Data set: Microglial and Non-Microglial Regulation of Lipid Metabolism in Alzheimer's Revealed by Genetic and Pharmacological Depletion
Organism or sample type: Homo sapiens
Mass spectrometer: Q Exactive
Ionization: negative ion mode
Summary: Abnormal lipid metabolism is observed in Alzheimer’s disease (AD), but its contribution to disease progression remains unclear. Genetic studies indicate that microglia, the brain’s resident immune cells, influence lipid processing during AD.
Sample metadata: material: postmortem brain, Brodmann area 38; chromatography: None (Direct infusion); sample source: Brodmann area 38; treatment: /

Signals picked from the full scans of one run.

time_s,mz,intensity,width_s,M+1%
59,831.495,5.1e4,17,-
59,827.674,4.6e4,4,-
59,581.273,4.2e4,3,-
59,822.675,4.1e4,2,-
59,854.491,3.8e4,4,-
59,658.483,3.5e4,4,-
59,552.268,3.5e4,7,-
60,694.950,2.5e4,4,-
61,759.495,6.1e4,4,-
61,678.459,5.9e4,5,-
61,871.618,5.7e4,11,-
61,734.965,5.6e4,4,-
61,909.632,4.9e4,5,-
61,688.292,4.8e4,9,-
61,595.380,4.0e4,4,-
61,803.338,3.7e4,3,-
62,553.289,5.5e4,17,-
62,700.410,5.5e4,14,-
62,870.551,5.4e4,5,-
62,819.578,5.1e4,8,-
62,768.950,5.0e4,5,-
62,975.527,4.9e4,5,-
62,753.556,4.6e4,6,-
62,794.942,3.8e4,5,-
62,830.585,6.0e4,16,-
62,692.936,5.5e4,4,-
62,595.963,4.1e4,3,-
62,701.486,4.0e4,4,-
62,793.527,3.8e4,7,-
63,628.538,6.0e4,16,-
63,709.364,4.8e4,18,-
63,583.452,4.6e4,9,-
63,679.500,4.4e4,4,-
63,551.184,3.6e4,6,-
63,780.524,5.9e4,5,-
63,680.951,5.9e4,15,-
63,915.581,5.4e4,4,-
63,745.552,5.3e4,9,-
63,698.506,5.1e4,3,-
63,721.495,4.7e4,21,-
63,579.273,4.4e4,7,-
63,673.388,4.3e4,6,-
63,893.641,3.8e4,4,-
63,855.495,3.6e4,2,-
64,769.528,5.7e4,12,-
64,590.946,5.0e4,7,-
64,973.829,5.0e4,5,-
64,879.493,4.0e4,11,-
64,872.834,3.7e4,3,-
64,808.562,3.5e4,4,-
64,992.523,5.4e4,13,-
65,845.603,5.0e4,13,-
65,581.272,5.0e4,12,-
65,747.529,3.2e4,7,-
66,650.061,6.0e4,29,-
66,876.929,6.0e4,13,-
66,972.554,5.2e4,17,-
66,563.499,4.9e4,3,-
66,865.495,4.3e4,7,-
66,908.529,4.1e4,6,-
66,768.950,3.4e4,4,-
67,805.514,4.6e4,10,-
67,762.996,5.8e4,5,-
67,781.514,4.1e4,17,-
67,579.273,4.1e4,4,-
67,762.558,3.9e4,5,-
68,661.541,3.2e4,4,-
69,574.951,3.5e4,6,-
69,804.560,3.4e4,4,-
69,591.224,3.4e4,6,-
69,794.942,3.3e4,5,-
69,787.848,3.3e4,4,-
69,825.658,5.4e4,26,-
69,915.581,5.3e4,8,-
69,755.572,5.2e4,19,-
69,594.956,4.7e4,5,-
69,679.500,4.1e4,3,-
69,770.563,3.9e4,5,-
69,830.490,3.9e4,3,-
70,958.575,5.1e4,16,-
70,790.932,4.7e4,16,-
70,701.486,4.3e4,7,-
70,910.930,3.8e4,6,-
71,800.573,3.8e4,5,-
72,846.651,4.7e4,5,-
72,898.646,4.1e4,12,-
73,789.502,5.7e4,6,-
73,803.338,4.5e4,17,-
73,908.529,4.0e4,4,-
73,658.484,3.0e4,5,-
73,660.547,4.4e4,15,-
73,851.520,4.2e4,5,-
73,976.776,3.9e4,4,-
73,839.589,3.1e4,6,-
74,684.499,4.4e4,7,-
74,743.481,4.3e4,4,-
74,745.552,3.9e4,13,-
74,799.561,3.5e4,4,-
74,733.511,3.2e4,3,-
75,793.550,5.9e4,16,-
